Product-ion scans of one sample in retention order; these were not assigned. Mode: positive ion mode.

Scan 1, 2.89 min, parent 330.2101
207.1127 15
267.2247 44
270.2260 9
284.3506 16
285.2038 79
295.2377 13
298.2782 8
302.2110 6
312.2224 100
313.1781 71

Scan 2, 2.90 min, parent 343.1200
240.2285 94
243.0954 31
282.2799 7
297.2641 29
298.1812 65
301.2452 8
307.2372 8
315.2162 8
325.1790 100
326.2750 23

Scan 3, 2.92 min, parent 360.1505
279.0960 14
297.2267 83
300.3346 8
307.2354 8
314.2793 8
315.2744 100
324.3933 12
325.2321 83
342.3296 65
343.2226 98

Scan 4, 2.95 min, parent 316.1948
172.0955 24
182.0486 48
193.1221 25
226.1794 27
253.1431 27
256.1145 27
272.1249 36
298.1930 25
299.1398 37
316.1960 100

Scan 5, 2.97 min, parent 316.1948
213.1765 11
239.1950 16
253.2337 32
256.1642 13
270.2516 16
271.2062 62
281.0258 11
288.1813 12
298.2213 100
299.1751 96

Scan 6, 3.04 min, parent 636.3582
445.3459 5
529.3709 10
547.3734 38
573.4208 46
591.4852 17
600.4358 3
601.4600 22
618.5597 24
619.4363 100

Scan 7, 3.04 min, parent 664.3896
101.0599 12
111.0441 30
129.0545 42
183.1010 21
201.1116 100
401.2167 17
495.2657 17
496.2687 47
552.3309 36
608.3946 13

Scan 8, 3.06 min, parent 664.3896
201.1589 5
329.1682 5
401.2398 19
419.2694 6
529.3311 100
547.3420 31
601.4057 64
608.5113 25
619.3280 27
646.4694 8

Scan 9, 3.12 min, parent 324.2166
126.0228 83
133.8967 35
148.9614 34
149.0232 72
156.0387 41
230.8543 31
238.2309 34
306.1675 100
319.9949 35

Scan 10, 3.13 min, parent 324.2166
261.1989 3
264.2692 7
279.2119 100
281.1510 4
288.2169 4
296.3264 3
306.2532 40
307.2477 18

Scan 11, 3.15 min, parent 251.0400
123.0812 3
126.0219 100
233.1521 4
241.9856 3

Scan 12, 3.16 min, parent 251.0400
117.0899 12
123.1481 10
126.0188 100
175.0986 21
191.1682 10
193.2421 12
209.2525 16
215.2530 9
223.2301 11
233.2813 91

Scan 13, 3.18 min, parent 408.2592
244.9713 100
269.0134 83
326.1271 29
327.0963 13
390.3409 3

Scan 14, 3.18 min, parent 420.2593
90.9766 4
104.9923 100
105.9957 28
172.9796 9
173.9826 4
174.0497 9
186.9951 35
187.9985 24
256.0043 3
347.1226 13

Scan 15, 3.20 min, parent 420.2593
254.9927 48
256.0134 61
256.9748 14
268.9880 52
270.0147 100
270.9833 13
338.0690 37
339.0945 31
346.9854 11
402.4229 8

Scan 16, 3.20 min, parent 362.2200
104.9923 100
169.9853 4
186.9951 8
198.9740 6
280.0918 12
280.9539 21

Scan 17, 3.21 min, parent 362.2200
187.0193 12
280.1468 19
281.0118 100
302.0902 21
303.2570 4
344.3120 5
345.2631 6

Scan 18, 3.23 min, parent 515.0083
104.9924 37
186.9952 100
268.9984 53

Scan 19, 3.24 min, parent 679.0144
104.9922 10
186.9950 41
268.9980 100

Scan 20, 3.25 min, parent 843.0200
515.0503 17
597.0679 6
679.0709 100
679.7899 4
760.1578 4
761.1226 32

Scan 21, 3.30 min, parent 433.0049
269.0535 63
270.0425 100
351.0970 4
352.0820 18
353.0584 4

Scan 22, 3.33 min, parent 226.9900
62.9982 13
145.0051 100
169.1842 3
209.2454 16

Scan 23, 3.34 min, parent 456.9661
292.9265 100
374.0114 6
374.9752 87
413.1536 4
439.3912 6

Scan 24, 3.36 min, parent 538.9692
128.9535 100
144.9273 16
149.0442 8
292.9599 17
299.0619 9
300.0622 13
301.0593 10
302.0600 8
418.0326 13
497.7311 10

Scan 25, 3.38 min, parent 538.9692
282.1412 9
283.1949 10
284.0041 6
374.9973 22
457.0279 33
480.8261 5
506.2565 23
520.7191 14
522.2067 100
523.0005 6

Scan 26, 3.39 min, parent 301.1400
136.9789 35
201.1477 25
218.9423 100
221.1767 18
243.0130 14
254.1476 24
257.0290 41
269.1727 21
283.1128 98
284.1867 48

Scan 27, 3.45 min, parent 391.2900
128.9534 13
144.9275 12
149.0232 100
167.0336 13
288.8593 5
311.8286 8
349.8251 4

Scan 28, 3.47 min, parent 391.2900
113.1490 44
149.0462 100
167.0549 19
227.0764 5
261.0896 22
279.1981 100
309.0383 4
346.9724 5
373.2915 3
374.2240 4

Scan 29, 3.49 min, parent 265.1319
121.9844 15
128.9327 38
144.0512 9
163.1331 9
167.0101 9
205.1938 7
206.1539 10
221.1896 17
247.3059 100
248.0594 8

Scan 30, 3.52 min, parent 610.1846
149.0447 48
221.0839 56
239.0946 26
266.9987 14
281.0510 31
285.0096 90
299.0616 43
355.0696 100
400.9843 26
418.9948 16

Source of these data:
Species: Mus musculus; MERS coronavirus
MS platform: LTQ Orbitrap Velos
Study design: Lipidomics of lungs from hDPP4 transgenic mice infected with mouse-adapted icMERS-CoV at two doses, compared with mock-infected controls, sampled on days 2, 4 and 7. The study is part of a multi-omics compendium of host responses to viral infection.
This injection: strain: C57BL/6J-hDPP4; material: lung; time: day 7; treatment: icMERS-CoV MA1 infection, 5x10^4 pfu; dose: 5x10^4 pfu; method: lipidomics LC-MS/MS positive mode, LTQ Orbitrap Velos, HSS T3
Project: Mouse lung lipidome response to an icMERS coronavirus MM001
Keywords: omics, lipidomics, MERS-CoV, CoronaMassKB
